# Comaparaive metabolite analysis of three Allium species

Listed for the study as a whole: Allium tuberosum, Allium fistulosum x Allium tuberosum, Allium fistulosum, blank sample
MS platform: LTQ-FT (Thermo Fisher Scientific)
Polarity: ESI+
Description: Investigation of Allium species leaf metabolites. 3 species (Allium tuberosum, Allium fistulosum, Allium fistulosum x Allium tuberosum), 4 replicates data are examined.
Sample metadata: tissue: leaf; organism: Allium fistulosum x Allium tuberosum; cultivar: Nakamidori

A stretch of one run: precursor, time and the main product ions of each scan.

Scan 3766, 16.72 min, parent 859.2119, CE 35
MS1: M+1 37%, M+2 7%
**TOP, > 70 %** 696.9453 287.1674 611.1685 448.9604
**MID, 10–30 %** 822.8379 534.9980 803.5726
**LOW, ≤ 10 %** 548.9712 744.0054 329.0861 325.0581 545.0067 517.2673 801.0560 762.3489 574.9776 840.8038 535.6388

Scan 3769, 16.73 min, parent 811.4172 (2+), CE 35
**TOP, > 70 %** 737.0292 736.3133
**HIGH, 30–70 %** 680.5108 679.8213
**MID, 10–30 %** 1164.6221 666.0644 722.6740 788.5869 1165.5702 787.8309 793.2528 801.7992 1222.5643
**LOW, ≤ 10 %** 1065.4636 1221.5435 1066.5062 994.4881 728.0604

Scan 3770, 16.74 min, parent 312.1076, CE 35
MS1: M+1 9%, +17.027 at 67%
**TOP, > 70 %** 284.1369
**HIGH, 30–70 %** 246.0555
**MID, 10–30 %** 248.0215 269.9130 203.9363 294.0881
**LOW, ≤ 10 %** 296.0225 150.0098 205.9836 247.0107 296.9366 249.1874 177.0182 211.0317 132.0661 208.1006 179.0497 185.9517

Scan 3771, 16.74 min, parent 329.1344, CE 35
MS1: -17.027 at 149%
**TOP, > 70 %** 252.9047 311.0652
**HIGH, 30–70 %** 250.9738 283.0999 287.8585 311.9218 320.8416 285.1617
**MID, 10–30 %** 285.9895 268.9789 300.9638 313.3813 211.1418 293.2355 299.2671
**LOW, ≤ 10 %** 307.9404 284.1911 198.9984

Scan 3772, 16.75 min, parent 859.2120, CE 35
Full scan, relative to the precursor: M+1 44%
**TOP, > 70 %** 287.0707 611.1092
**HIGH, 30–70 %** 697.1219 449.1431
**MID, 10–30 %** 535.0850 804.2756 771.6431
**LOW, ≤ 10 %** 826.8035 725.1607 393.2924 471.0822 728.3445 483.9996 499.0684 840.5321 812.8309 641.1011 842.3730

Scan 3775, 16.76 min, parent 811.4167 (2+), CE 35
**TOP, > 70 %** 736.5954
**HIGH, 30–70 %** 680.5113
**MID, 10–30 %** 679.8242 1164.5961 737.4362 722.6523 788.1228 666.0274
**LOW, ≤ 10 %** 1165.5267 801.7394 1221.5657 1065.5513 789.0717 793.5808 738.0758 1222.6052 1066.6149 994.4775

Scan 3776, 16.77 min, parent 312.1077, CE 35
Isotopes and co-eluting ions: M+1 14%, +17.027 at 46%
**TOP, > 70 %** 283.9825
**HIGH, 30–70 %** 246.1743 270.0149
**MID, 10–30 %** 248.0683 204.0518 205.9135 294.1600
**LOW, ≤ 10 %** 114.1051 247.0394 296.0339 149.9713 211.1658 297.0267 210.0854 177.0867 209.1124 249.1350 266.1235

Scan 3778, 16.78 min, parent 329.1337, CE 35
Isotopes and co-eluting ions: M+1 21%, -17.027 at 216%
**TOP, > 70 %** 252.9443 320.7123 310.7776
**HIGH, 30–70 %** 283.1793 319.7705 251.0517 288.0031 284.9938 268.9971
**MID, 10–30 %** 297.7120 122.1431 287.3185 285.9236 177.1359 187.2374 259.8546 313.8752 298.8083

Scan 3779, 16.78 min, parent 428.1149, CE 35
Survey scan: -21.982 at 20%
**TOP, > 70 %** 299.0048
**HIGH, 30–70 %** 219.1320
**LOW, ≤ 10 %** 353.0183 348.1469 249.0918 339.1225 202.1026 396.0027 338.0600 266.9704 195.9555 377.9487 410.1170 148.1430

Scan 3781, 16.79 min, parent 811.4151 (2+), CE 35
**TOP, > 70 %** 736.3548 737.0577
**HIGH, 30–70 %** 680.4792 679.8701
**MID, 10–30 %** 788.1329 1164.5811 722.6745 793.5978 666.5374 1165.5659 665.8318 801.7339 1065.5217 1221.5958
**LOW, ≤ 10 %** 1222.6798 727.6994 1066.4734 737.9141

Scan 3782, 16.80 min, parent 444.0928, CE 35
**TOP, > 70 %** 380.1552 348.1287
**MID, 10–30 %** 219.0521 315.0238
**LOW, ≤ 10 %** 251.0888 217.0909 369.1279 425.9859 330.1257 179.1350

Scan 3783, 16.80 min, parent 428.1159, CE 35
**TOP, > 70 %** 299.0613
**HIGH, 30–70 %** 219.0667
**LOW, ≤ 10 %** 348.1225 353.0463 339.0892 248.9892 202.1054 338.0811 396.0588 148.1574 378.0762 370.7499 410.0922 195.7987 266.9552

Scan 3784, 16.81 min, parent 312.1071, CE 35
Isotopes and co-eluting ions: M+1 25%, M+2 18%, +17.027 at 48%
**TOP, > 70 %** 284.0292
**HIGH, 30–70 %** 246.0178
**MID, 10–30 %** 269.8806 247.9708 203.9178 294.0655
**LOW, ≤ 10 %** 296.0938 114.1437 206.0801 150.0037 296.9021 247.0846 132.0996 211.1853 249.0605 251.9491 271.0354 179.0782

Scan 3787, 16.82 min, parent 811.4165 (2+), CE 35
**TOP, > 70 %** 736.6183
**HIGH, 30–70 %** 680.5433
**MID, 10–30 %** 679.8036 737.4617 1164.5647 722.6422 666.0969 788.5854 787.8784
**LOW, ≤ 10 %** 1165.5765 1065.5320 793.1706 1221.5498 794.1005 1066.4938 801.4886 728.0829 994.3472

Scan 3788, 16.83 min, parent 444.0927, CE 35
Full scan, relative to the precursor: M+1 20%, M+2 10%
**TOP, > 70 %** 380.0617
**HIGH, 30–70 %** 348.1382
**MID, 10–30 %** 314.9417 219.0452
**LOW, ≤ 10 %** 251.1258 368.9473 217.2035 179.1307 426.1785

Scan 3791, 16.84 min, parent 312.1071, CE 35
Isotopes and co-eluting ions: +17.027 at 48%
**TOP, > 70 %** 283.9943
**HIGH, 30–70 %** 246.0764 269.9147
**MID, 10–30 %** 248.1092 203.9435 247.1624
**LOW, ≤ 10 %** 296.1262 266.1343 297.0700 210.0977 206.1002 294.1742 150.1223 303.1292 211.1202 177.0679 271.0209 209.0734

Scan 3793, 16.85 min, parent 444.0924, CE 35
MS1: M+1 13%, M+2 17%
**TOP, > 70 %** 380.0894
**HIGH, 30–70 %** 348.1108
**MID, 10–30 %** 219.0276 314.9977
**LOW, ≤ 10 %** 251.0482 217.1083 330.1035 426.1042 369.0288

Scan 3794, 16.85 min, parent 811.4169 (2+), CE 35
**TOP, > 70 %** 736.5822
**HIGH, 30–70 %** 680.1024
**MID, 10–30 %** 788.1320 737.4820 1164.5005 666.0840
**LOW, ≤ 10 %** 1165.5746 680.9695 1065.4674 722.4435 801.9845 793.2290 723.1229 1221.5967 794.1330 1222.5551 789.0128 994.4637

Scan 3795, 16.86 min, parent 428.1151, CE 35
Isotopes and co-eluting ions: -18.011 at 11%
**TOP, > 70 %** 299.0496
**HIGH, 30–70 %** 219.1656
**LOW, ≤ 10 %** 348.0902 353.2082 249.1142 339.1404 202.1129 395.9896 410.0255 195.9778 337.9834 378.1119

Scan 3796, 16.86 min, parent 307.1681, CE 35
**TOP, > 70 %** 243.1852
**HIGH, 30–70 %** 215.1385
**MID, 10–30 %** 265.9979
**LOW, ≤ 10 %** 262.0856 261.0858 289.1514 244.2081 279.9095 130.0201

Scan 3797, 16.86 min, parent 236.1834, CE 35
**TOP, > 70 %** 86.0726
**HIGH, 30–70 %** 166.1686 87.1071
**LOW, ≤ 10 %** 151.1150 221.1127 208.0520 218.2279 219.2163

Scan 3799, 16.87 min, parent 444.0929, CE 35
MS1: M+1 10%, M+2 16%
**TOP, > 70 %** 380.0454 348.1106
**MID, 10–30 %** 314.9679 219.1119
**LOW, ≤ 10 %** 251.0174 217.2211 202.1154 368.9717

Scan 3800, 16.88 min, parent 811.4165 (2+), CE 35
**TOP, > 70 %** 736.5743
**HIGH, 30–70 %** 680.1074
**MID, 10–30 %** 737.4924 788.0490 1164.5380 1165.5601
**LOW, ≤ 10 %** 681.0516 666.5055 1065.4459 723.1102 722.4069 793.2192 1221.5736 665.8206 789.1109 801.9744 1222.6293 1166.6047

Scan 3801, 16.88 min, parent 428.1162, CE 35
**TOP, > 70 %** 299.0601
**HIGH, 30–70 %** 219.1281
**LOW, ≤ 10 %** 348.1203 353.0927 249.1286 339.0608 202.1270 195.9175 396.1848 377.9917 266.9799 337.9377 148.1208 410.0820

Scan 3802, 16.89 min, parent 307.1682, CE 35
**TOP, > 70 %** 243.1671
**HIGH, 30–70 %** 215.1643
**MID, 10–30 %** 265.9722
**LOW, ≤ 10 %** 262.1790 289.1068 261.2265 283.7041

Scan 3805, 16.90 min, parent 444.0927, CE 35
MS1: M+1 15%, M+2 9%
**TOP, > 70 %** 380.1043 348.0937
**MID, 10–30 %** 219.0966 315.0193
**LOW, ≤ 10 %** 251.0607 217.1216 369.0551 202.0865 330.0426

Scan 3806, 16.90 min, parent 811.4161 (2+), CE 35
**TOP, > 70 %** 736.9980 680.0909 736.3176
**HIGH, 30–70 %** 788.1067
**MID, 10–30 %** 1164.5437 1065.4918 1165.5032 722.3864 681.0270 793.1144 723.0548 665.8452 1221.5410
**LOW, ≤ 10 %** 666.6179 789.1839 737.8991 1222.6376 801.6662

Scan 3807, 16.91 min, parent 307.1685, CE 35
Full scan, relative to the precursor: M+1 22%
**TOP, > 70 %** 243.1711
**HIGH, 30–70 %** 215.1847
**MID, 10–30 %** 265.8788
**LOW, ≤ 10 %** 262.1090 261.0464 244.1740 289.1417 283.1199

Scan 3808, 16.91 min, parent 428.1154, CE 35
**TOP, > 70 %** 298.9606
**HIGH, 30–70 %** 219.0770
**LOW, ≤ 10 %** 348.1757 353.0752 339.1168 249.1038 202.0530 267.0422 148.1232 338.0803 410.3850 196.0135 395.9943 306.0679

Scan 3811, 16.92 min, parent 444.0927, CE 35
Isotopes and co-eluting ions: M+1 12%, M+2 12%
**TOP, > 70 %** 380.0521 348.0577
**MID, 10–30 %** 219.1024 314.9613
**LOW, ≤ 10 %** 251.0733 217.1199 369.0835 179.1729

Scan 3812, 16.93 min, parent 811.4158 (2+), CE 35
**TOP, > 70 %** 736.5762
**HIGH, 30–70 %** 680.0620
**MID, 10–30 %** 788.1357 737.5025 1164.4685 722.5888 1165.5098 666.0695
**LOW, ≤ 10 %** 680.9659 793.5943 801.7343 1065.4205 1221.5100 1222.5513 1066.5006 789.0788 727.6965 1166.4771

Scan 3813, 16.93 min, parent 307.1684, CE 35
**TOP, > 70 %** 243.1508
**HIGH, 30–70 %** 215.1723
**MID, 10–30 %** 265.8725
**LOW, ≤ 10 %** 262.1089 289.1246 261.0673 244.2085 283.3508

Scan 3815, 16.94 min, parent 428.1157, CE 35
**TOP, > 70 %** 299.0422
**HIGH, 30–70 %** 219.0719
**LOW, ≤ 10 %** 348.1105 353.0356 339.1419 249.0990 396.0516 410.0392 196.0096 266.8939 245.2733 338.0759 413.0382 148.1935 202.1695 209.0091 377.8075

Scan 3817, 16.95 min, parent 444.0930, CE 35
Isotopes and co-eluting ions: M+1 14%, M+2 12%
**TOP, > 70 %** 380.1015
**HIGH, 30–70 %** 348.2148
**MID, 10–30 %** 314.9707 219.1903
**LOW, ≤ 10 %** 251.1743 217.1372 330.0161

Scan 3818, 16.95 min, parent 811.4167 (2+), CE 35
**TOP, > 70 %** 736.6093
**HIGH, 30–70 %** 680.4532
**MID, 10–30 %** 679.8226 737.5735 788.1672 1164.5792 722.6171 1165.5265
**LOW, ≤ 10 %** 666.4562 1065.5168 793.4694 788.9449 665.8539 727.8813 1221.6488 801.6935 994.4341 1166.4877

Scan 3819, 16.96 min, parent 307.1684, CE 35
**TOP, > 70 %** 243.1577
**HIGH, 30–70 %** 215.1604
**MID, 10–30 %** 265.9256
**LOW, ≤ 10 %** 262.1769 289.0729 261.0369 144.1122 173.9786

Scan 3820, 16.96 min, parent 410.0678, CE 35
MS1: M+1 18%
**TOP, > 70 %** 247.9769
**MID, 10–30 %** 392.0139 230.9371
**LOW, ≤ 10 %** 290.1418 374.0383 159.0305 341.9102 263.2222

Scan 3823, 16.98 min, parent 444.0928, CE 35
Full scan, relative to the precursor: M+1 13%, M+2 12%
**TOP, > 70 %** 380.0762 348.0862
**MID, 10–30 %** 315.0103 219.1460
**LOW, ≤ 10 %** 251.0916 217.1963 202.1761 369.0530 179.1277

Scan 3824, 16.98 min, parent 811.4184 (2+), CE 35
**TOP, > 70 %** 736.5745
**HIGH, 30–70 %** 680.0983
**MID, 10–30 %** 737.4679 788.1357 1164.5627 722.6131 1165.5964 680.9847
**LOW, ≤ 10 %** 1221.5156 666.5657 1065.5139 793.5852 665.7527 802.0695 789.0845 1066.5732 1222.5796 994.5064

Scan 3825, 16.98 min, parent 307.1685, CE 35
**TOP, > 70 %** 243.2164
**HIGH, 30–70 %** 215.1249
**MID, 10–30 %** 265.8818
**LOW, ≤ 10 %** 262.1874 261.2879 289.0869 280.0904 244.1707 173.9984 144.0113

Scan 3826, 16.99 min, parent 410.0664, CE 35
**TOP, > 70 %** 247.9896
**MID, 10–30 %** 392.0096 230.8870
**LOW, ≤ 10 %** 341.9557 374.1620 158.9660 289.9031 263.2367 389.3985

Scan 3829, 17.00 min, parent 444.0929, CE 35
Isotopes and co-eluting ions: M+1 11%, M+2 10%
**TOP, > 70 %** 380.0547
**HIGH, 30–70 %** 348.1819
**MID, 10–30 %** 219.1831 315.0064
**LOW, ≤ 10 %** 251.1168 217.1931 179.0900 369.0598 202.0665

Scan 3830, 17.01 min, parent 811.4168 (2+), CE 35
**TOP, > 70 %** 736.5887
**HIGH, 30–70 %** 680.0559
**MID, 10–30 %** 1164.5691 737.4825 666.0733 722.6562 788.5934 1165.5483 787.8929
**LOW, ≤ 10 %** 801.7501 793.1565 1065.5637 681.0353 1221.5430 794.1059 994.5488 727.6338 1166.5574

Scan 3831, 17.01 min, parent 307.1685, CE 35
**TOP, > 70 %** 243.1714
**HIGH, 30–70 %** 265.9236 215.1652
**MID, 10–30 %** 262.1145
**LOW, ≤ 10 %** 261.0864 283.7300 174.0284 289.1411 275.8728 134.0653 130.0883 298.7430 244.1006 282.7886 279.9154

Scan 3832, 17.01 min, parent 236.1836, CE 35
**TOP, > 70 %** 86.1229
**HIGH, 30–70 %** 166.1224 87.1140
**LOW, ≤ 10 %** 151.0709 218.1797 221.2430 180.2223

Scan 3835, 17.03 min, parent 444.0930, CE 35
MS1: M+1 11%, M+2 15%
**TOP, > 70 %** 380.0334
**HIGH, 30–70 %** 348.1835
**MID, 10–30 %** 219.1939 314.9284
**LOW, ≤ 10 %** 251.1513 369.0915 217.1768 330.1029

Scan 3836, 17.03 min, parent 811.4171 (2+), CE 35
**TOP, > 70 %** 736.3463 737.0732 680.1090
**HIGH, 30–70 %** 788.1393
**MID, 10–30 %** 1164.5197 666.0766 1165.5333 681.0251 723.0297 793.2307 1221.5566 1065.4539 722.3861
**LOW, ≤ 10 %** 727.6462 1066.5188 802.0358 1222.5754 737.9719

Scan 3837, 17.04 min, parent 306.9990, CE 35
**TOP, > 70 %** 265.9001
**HIGH, 30–70 %** 243.1860
**MID, 10–30 %** 215.1176
**LOW, ≤ 10 %** 262.0963 283.7548 283.0158 261.1102 174.0883 289.2412 130.1571

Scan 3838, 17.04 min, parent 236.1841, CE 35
**TOP, > 70 %** 86.0937
**HIGH, 30–70 %** 166.0549 87.0942
**LOW, ≤ 10 %** 151.1436 220.9628 194.9527 190.0446

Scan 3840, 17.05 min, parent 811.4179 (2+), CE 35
**TOP, > 70 %** 736.5953
**HIGH, 30–70 %** 680.0801
**MID, 10–30 %** 737.4859 788.0477 1164.4866
**LOW, ≤ 10 %** 723.1622 1165.6003 681.0033 666.5390 793.2651 1221.5775 789.0529 665.7890 1065.4668 722.3863 802.1950 794.1265 1166.5654

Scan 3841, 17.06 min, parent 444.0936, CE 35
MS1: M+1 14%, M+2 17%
**TOP, > 70 %** 380.0835 348.1903
**MID, 10–30 %** 314.8959 219.0344
**LOW, ≤ 10 %** 251.0441 425.8170 368.9272 217.1735 330.2039

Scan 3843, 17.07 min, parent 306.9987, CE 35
**TOP, > 70 %** 243.2351
**HIGH, 30–70 %** 215.1939 265.8853
**MID, 10–30 %** 262.1115
**LOW, ≤ 10 %** 289.0745 130.1518 297.9415 261.2848 288.3165 279.0436 296.9861 291.1289 290.2045 260.1487 262.9562 280.1551 244.1664 246.9663

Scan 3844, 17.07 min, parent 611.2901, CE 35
**TOP, > 70 %** 449.1907 398.2028
**HIGH, 30–70 %** 448.1925 397.2177 578.2507
**MID, 10–30 %** 450.2305 399.1891 366.2723 437.1687 195.0691
**LOW, ≤ 10 %** 369.1599 236.1748 579.3589 436.1801 593.2608 368.2322 196.1305 365.2177

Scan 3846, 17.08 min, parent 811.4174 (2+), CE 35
**TOP, > 70 %** 737.0256 736.3107 680.0740
**MID, 10–30 %** 1164.5554 788.4877 787.8148 722.6853 1165.4874 1221.7095 666.5524 801.6266 1065.4512
**LOW, ≤ 10 %** 793.1403 665.8084 681.0051 1066.4673 994.4771 737.9150

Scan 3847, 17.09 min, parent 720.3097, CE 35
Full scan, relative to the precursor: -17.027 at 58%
**TOP, > 70 %** 522.6463 330.9958
**HIGH, 30–70 %** 505.4053 486.9659 291.0796 309.1610 504.7731 469.2148 343.1684 457.1281 492.8951 702.1464 614.0800
**MID, 10–30 %** 313.1755 392.3746 571.9487 676.8622 655.7690

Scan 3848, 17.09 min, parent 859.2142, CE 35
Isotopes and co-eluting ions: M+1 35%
**TOP, > 70 %** 696.9846 287.2177
**HIGH, 30–70 %** 797.4706 841.7205 831.3580 809.3021
**MID, 10–30 %** 534.8535 696.1721 431.0055 712.5001 705.7318 798.3868 743.4811 611.0604 554.1769 804.3401 502.4564 393.2002

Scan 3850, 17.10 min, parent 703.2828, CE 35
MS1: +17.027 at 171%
**TOP, > 70 %** 540.8458
**HIGH, 30–70 %** 635.0413 688.8474 558.8609 356.0645 509.3215 665.9861 582.6082 639.3597 685.2764 429.1856 618.3911 576.2967 624.4601
**MID, 10–30 %** 571.1637 267.1581 667.0165 536.9309

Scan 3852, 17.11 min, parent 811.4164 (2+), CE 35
**TOP, > 70 %** 736.5627
**MID, 10–30 %** 680.5223 679.8257 737.4775 1164.5380 722.6392 666.0880 788.6025
**LOW, ≤ 10 %** 787.8422 1165.5332 1065.4497 793.3593 1221.5647 801.6441 1222.5948 1066.4357 794.1077 994.4686

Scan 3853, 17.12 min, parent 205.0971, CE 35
**TOP, > 70 %** 188.0765

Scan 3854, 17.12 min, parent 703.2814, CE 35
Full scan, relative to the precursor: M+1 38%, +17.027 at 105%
**TOP, > 70 %** 541.1002
**HIGH, 30–70 %** 509.2196 684.8840 591.7283 682.0807 685.8334 430.1767 688.9461
**MID, 10–30 %** 650.3964 539.1212 522.8398 358.2580 676.2379 656.7418 673.7578 379.0679 452.8401 446.0430

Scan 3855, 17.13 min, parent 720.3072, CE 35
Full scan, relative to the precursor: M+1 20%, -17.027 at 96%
**TOP, > 70 %** 331.1787 343.1384 291.1118 457.1313
**HIGH, 30–70 %** 522.2396 505.0895 468.8960 309.1898 273.1959 523.0380 702.3664
**MID, 10–30 %** 229.1981 207.0832 492.5324 311.0469 472.7524 438.9489 614.3151

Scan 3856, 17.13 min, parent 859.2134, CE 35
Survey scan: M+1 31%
**TOP, > 70 %** 611.2101 287.0510 449.1910
**HIGH, 30–70 %** 675.6831 828.2844 697.0236 809.8497 802.8295 803.6458 831.4777
**MID, 10–30 %** 592.3848 593.0812 499.1340 747.4673 812.8416 412.2920 841.0849 838.0019

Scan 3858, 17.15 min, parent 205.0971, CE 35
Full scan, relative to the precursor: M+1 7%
**TOP, > 70 %** 188.0490

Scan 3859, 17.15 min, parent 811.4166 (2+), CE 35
**TOP, > 70 %** 736.6082
**HIGH, 30–70 %** 680.0714
**MID, 10–30 %** 1164.4973 788.1043 737.5927
**LOW, ≤ 10 %** 680.8901 1165.5459 793.7275 1065.4885 722.4798 665.8067 723.2178 801.7465 666.6016 1221.5596 727.6515 1066.5288 994.4565

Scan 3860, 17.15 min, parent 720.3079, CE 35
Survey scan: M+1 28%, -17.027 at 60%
**TOP, > 70 %** 331.0126
**HIGH, 30–70 %** 457.1148 469.1067 309.0703 522.7690 343.1811 708.6601
**MID, 10–30 %** 504.8289 475.1445 493.0889 558.4201 705.3477 291.1362 487.1401 313.3229 360.7271 597.0364 506.3097

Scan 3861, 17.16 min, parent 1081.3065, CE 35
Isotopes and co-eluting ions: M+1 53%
**TOP, > 70 %** 1053.4651
**HIGH, 30–70 %** 399.1510 638.1942 801.4657 739.4176 757.0543 1010.5664
**MID, 10–30 %** 547.0110 595.3905 526.4303 1054.2019 919.0812 671.2479 781.2087 1037.2944

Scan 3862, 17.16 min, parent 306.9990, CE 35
**TOP, > 70 %** 265.8663
**MID, 10–30 %** 243.1407
**LOW, ≤ 10 %** 130.0512 215.1739 289.1492 261.1194 262.1925 263.0460 288.2600 278.7931 297.3151 241.1746 222.9395 260.1239 276.7041 279.9892

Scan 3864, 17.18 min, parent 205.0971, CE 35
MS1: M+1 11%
**TOP, > 70 %** 188.0867

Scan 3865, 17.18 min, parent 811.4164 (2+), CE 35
**TOP, > 70 %** 736.5862
**HIGH, 30–70 %** 680.1355
**MID, 10–30 %** 788.1677 737.4771 1164.4897 666.0659 723.1276
**LOW, ≤ 10 %** 1165.5195 681.0552 793.1732 1065.4404 801.8557 1221.5730 788.9964 666.9921 1222.6582 722.3230 1066.4526

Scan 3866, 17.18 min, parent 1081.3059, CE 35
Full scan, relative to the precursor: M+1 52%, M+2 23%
**TOP, > 70 %** 594.9302 1010.8499 657.0109 964.4404
**HIGH, 30–70 %** 784.3027 951.1952
**MID, 10–30 %** 1053.3981 879.5125 639.1643 1063.5974

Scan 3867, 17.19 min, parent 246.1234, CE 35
**TOP, > 70 %** 204.9234
**HIGH, 30–70 %** 204.0315
**MID, 10–30 %** 218.0647 223.0609 227.9924 203.0296 206.9506 236.7892
**LOW, ≤ 10 %** 231.2207 200.2090 230.0928 173.0019 232.0071 225.2081 211.1649 205.9420 182.0485 233.9119

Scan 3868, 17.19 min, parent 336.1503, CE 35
**TOP, > 70 %** 322.3010
**LOW, ≤ 10 %** 292.6857 328.1940 293.3297 264.2845 318.8662 235.1670 283.7052 287.7720 313.0721

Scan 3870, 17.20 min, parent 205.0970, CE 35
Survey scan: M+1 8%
**TOP, > 70 %** 188.0697

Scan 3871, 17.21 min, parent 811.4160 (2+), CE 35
**TOP, > 70 %** 736.5770
**HIGH, 30–70 %** 680.0815
**MID, 10–30 %** 788.1028 1164.4980 737.5483 681.0175 666.1003 1165.5315
**LOW, ≤ 10 %** 793.1523 1221.6067 722.4141 1065.4325 723.2209 789.0120 727.8808 802.1476 793.9855 1066.4683
